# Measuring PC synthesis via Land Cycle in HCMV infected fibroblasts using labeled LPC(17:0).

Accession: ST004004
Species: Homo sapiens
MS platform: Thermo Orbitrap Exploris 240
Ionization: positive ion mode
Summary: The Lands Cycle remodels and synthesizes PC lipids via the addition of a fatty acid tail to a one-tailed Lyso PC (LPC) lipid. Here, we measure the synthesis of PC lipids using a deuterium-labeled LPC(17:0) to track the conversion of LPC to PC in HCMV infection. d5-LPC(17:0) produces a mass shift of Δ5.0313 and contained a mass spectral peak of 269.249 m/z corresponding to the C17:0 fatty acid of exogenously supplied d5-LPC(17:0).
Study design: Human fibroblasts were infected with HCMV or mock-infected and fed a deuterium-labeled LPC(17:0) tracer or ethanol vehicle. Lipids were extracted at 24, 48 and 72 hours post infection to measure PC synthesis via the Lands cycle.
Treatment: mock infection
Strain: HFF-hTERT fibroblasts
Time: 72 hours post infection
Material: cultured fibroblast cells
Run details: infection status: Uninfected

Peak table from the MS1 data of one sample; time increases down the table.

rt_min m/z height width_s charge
0.49 513.8428 5.0e4 2 -
0.71 350.8925 4.4e4 79 -
1.42 308.7625 5.9e4 3 -
1.43 658.5114 1.0e5 3 -
1.43 718.4671 8.6e4 4 -
1.43 716.4700 7.7e4 4 -
1.43 600.5523 7.6e4 4 -
1.43 542.5938 7.2e4 6 -
1.43 424.6798 6.2e4 3 -
1.43 366.7211 6.2e4 4 -
1.43 602.5494 5.9e4 4 -
1.43 426.6769 5.7e4 5 -
1.43 714.4725 5.7e4 4 -
1.43 544.5908 5.3e4 4 -
1.43 540.5967 5.3e4 6 -
1.43 482.6381 5.1e4 4 -
1.43 720.4642 5.0e4 4 -
1.43 484.6352 5.0e4 4 -
1.43 310.7595 4.7e4 4 -
1.43 368.7181 4.6e4 3 -
1.43 776.4258 4.4e4 4 -
1.43 486.6327 4.2e4 3 -
1.43 604.5483 4.1e4 4 -
1.44 1068.2156 7.3e4 4 -
1.44 1066.2190 6.0e4 28 -
1.44 660.5081 5.4e4 6 -
1.44 663.5170 4.1e4 3 -
1.44 1058.3059 3.9e4 3 -
1.46 372.7380 2.0e5 26 -
1.46 759.6626 1.8e5 15 -
1.46 756.7045 9.1e4 11 -
1.46 598.5556 6.0e4 6 -
1.46 661.5198 5.8e4 3 -
1.46 1284.3219 4.6e4 3 -
1.46 656.5140 4.1e4 5 -
1.47 762.6211 2.9e5 12 -
1.47 840.4012 2.6e5 18 -
1.47 896.3630 1.8e5 18 -
1.47 752.7101 1.6e5 15 -
1.47 254.8237 1.3e5 20 -
1.47 778.5228 1.1e5 9 -
1.47 428.6995 1.1e5 16 -
1.47 753.6713 1.0e5 14 -
1.47 258.8178 8.1e4 26 -
1.47 1289.2778 6.9e4 19 -
1.47 365.1055 6.6e4 21 -
1.47 550.2173 6.0e4 5 -
1.47 1056.8871 5.3e4 3 -
1.47 766.5400 4.2e4 3 -
1.47 1054.8909 3.9e4 4 -
1.48 722.4866 1.6e5 18 -
1.48 955.8378 1.0e5 3 1
1.48 753.4635 7.9e4 12 -
1.48 951.3629 7.7e4 14 -
1.48 1066.7997 5.7e4 8 -
1.48 751.4656 5.4e4 12 -
1.48 1063.8420 5.3e4 6 -
1.48 862.9458 4.4e4 4 -
1.48 1261.4685 3.9e4 5 -
1.49 1132.1909 9.0e4 14 -
1.49 941.4519 6.9e4 12 1
1.49 779.9650 6.4e4 16 -
1.49 893.4042 5.6e4 12 -
1.49 1026.9105 5.0e4 4 -
1.49 869.3803 4.5e4 8 -
1.50 779.4841 3.6e5 19 -
1.50 1310.0612 3.2e5 18 -
1.50 898.3596 2.6e5 20 -
1.50 1312.0580 2.3e5 18 -
1.50 776.5256 2.1e5 18 -
1.50 755.6686 2.0e5 11 -
1.50 1014.2773 1.6e5 20 -
1.50 370.7410 1.2e5 23 -
1.50 1287.2819 1.2e5 13 -
1.50 668.5224 1.2e5 19 -
1.50 747.7551 1.1e5 10 -
1.50 781.4449 1.1e5 9 -
1.50 1302.0744 1.1e5 17 -
1.50 1136.1849 7.7e4 13 -
1.50 945.9267 7.3e4 4 -
1.50 667.5240 6.1e4 13 -
1.50 743.7610 6.0e4 8 -
1.50 314.7795 5.8e4 8 -
1.50 744.7965 5.8e4 11 -
1.50 841.3996 5.1e4 8 -
1.50 1060.3645 4.0e4 7 -
1.51 786.4365 3.6e5 25 -
1.51 757.6656 2.5e5 14 -
1.51 838.4044 2.1e5 14 -
1.51 768.5377 2.1e5 19 -
1.51 664.5286 2.0e5 25 1
1.51 1305.1060 1.7e5 21 -
1.51 1285.2845 1.6e5 18 -
1.51 763.5823 1.5e5 18 -
1.51 962.3094 1.4e5 18 -
1.51 1276.3350 1.1e5 15 -
1.51 783.4777 1.1e5 15 -
1.51 1282.3261 1.1e5 12 -
1.51 745.7576 1.1e5 8 -
1.51 953.3598 1.0e5 9 1
1.51 948.4049 9.5e4 9 -
1.51 812.4205 8.6e4 13 -
1.51 773.5672 8.4e4 18 -
1.51 748.7162 7.9e4 14 -
1.51 728.4778 7.2e4 19 -
1.51 1266.4239 7.1e4 14 -
1.51 1287.2086 6.1e4 9 -
1.51 1311.0993 5.7e4 12 -
1.51 1067.7976 5.1e4 4 -
1.51 1054.4108 4.9e4 6 1
1.51 763.6569 4.9e4 11 -
1.51 695.5046 4.8e4 11 -
1.51 947.9238 4.7e4 5 -
1.51 891.4064 4.7e4 8 -
1.51 1306.1340 4.4e4 8 -
1.51 388.2540 4.3e4 19 -
1.51 476.3061 4.0e4 5 -
1.52 606.5696 2.4e5 28 -
1.52 1307.1042 1.5e5 20 -
1.52 1302.1478 1.4e5 14 -
1.52 1020.2680 1.1e5 13 -
1.52 964.3067 7.6e4 23 -
1.52 1022.2648 7.2e4 16 -
1.52 780.9631 6.6e4 10 1
1.52 694.5059 6.2e4 8 -
1.52 274.2741 4.3e4 11 -
1.53 777.4871 4.8e5 23 1
1.53 775.4902 4.1e5 22 -
1.53 1308.0642 3.4e5 18 -
1.53 769.5734 2.9e5 16 -
1.53 842.3979 2.5e5 16 -
1.53 760.6245 2.4e5 15 -
1.53 773.4933 2.4e5 18 -
1.53 781.4811 2.3e5 23 -
1.53 1301.1111 2.1e5 16 -
1.53 1300.1506 2.0e5 18 -
1.53 902.3536 2.0e5 18 -
1.53 1016.2740 1.9e5 21 -
1.53 771.5704 1.8e5 18 -
1.53 434.6907 1.7e5 19 -
1.53 604.5726 1.7e5 26 -
1.53 1283.2870 1.5e5 18 -
1.53 750.7132 1.5e5 10 -
1.53 1281.2898 1.5e5 14 -
1.53 610.5636 1.5e5 15 -
1.53 1314.0548 1.4e5 17 -
1.53 1278.3323 1.3e5 13 -
1.53 1280.3287 1.3e5 13 -
1.53 1294.1588 1.3e5 17 -
1.53 754.7071 1.2e5 13 -
1.53 1299.1147 1.2e5 18 -
1.53 725.4821 1.1e5 9 -
1.53 761.6595 1.0e5 13 -
1.53 1309.1008 9.8e4 20 -
1.53 846.3920 9.8e4 20 -
1.53 1304.1434 9.7e4 15 -
1.53 749.7519 8.6e4 11 -
1.53 1299.1900 7.9e4 14 -
1.53 954.8394 6.9e4 9 -
1.53 742.7993 6.6e4 15 -
1.53 775.0093 6.4e4 9 1
1.53 948.8850 5.8e4 6 -
1.53 895.4016 5.6e4 8 -
1.53 751.7486 5.3e4 9 -
1.53 436.6878 5.1e4 11 -
1.53 952.3611 5.1e4 8 -
1.53 1010.2830 4.7e4 11 -
1.53 1250.1060 4.5e4 4 -
1.53 1301.1817 4.5e4 11 -
1.53 466.2588 4.0e4 13 -
1.54 772.5317 4.6e5 17 1
1.54 770.5347 3.8e5 18 -
1.54 767.5763 3.7e5 21 -
1.54 765.5793 3.4e5 14 -
1.54 958.3153 2.9e5 20 -
1.54 1306.0671 2.9e5 19 -
1.54 778.4487 2.8e5 25 -
1.54 548.6109 2.7e5 25 -
1.54 960.3121 2.6e5 18 -
1.54 488.6553 2.4e5 25 -
1.54 490.6522 2.3e5 26 -
1.54 432.6937 2.3e5 26 -
1.54 764.6181 2.3e5 19 -
1.54 1293.1980 2.1e5 16 -
1.54 1304.0701 2.0e5 18 -
1.54 1295.1959 2.0e5 10 -
1.54 256.8207 1.8e5 24 -
1.54 844.3950 1.7e5 15 -
1.54 1018.2708 1.6e5 23 -
1.54 1286.2455 1.6e5 14 -
1.54 1290.2406 1.5e5 17 -
1.54 758.6270 1.4e5 11 -
1.54 1292.2374 1.2e5 11 -
1.54 1273.3761 1.2e5 11 -
1.54 1289.2038 1.1e5 16 -
1.54 783.4415 1.0e5 13 -
1.54 1368.0195 1.0e5 14 -
1.54 1275.3731 9.4e4 13 -
1.54 955.3571 8.8e4 10 -
1.54 811.4221 8.7e4 14 -
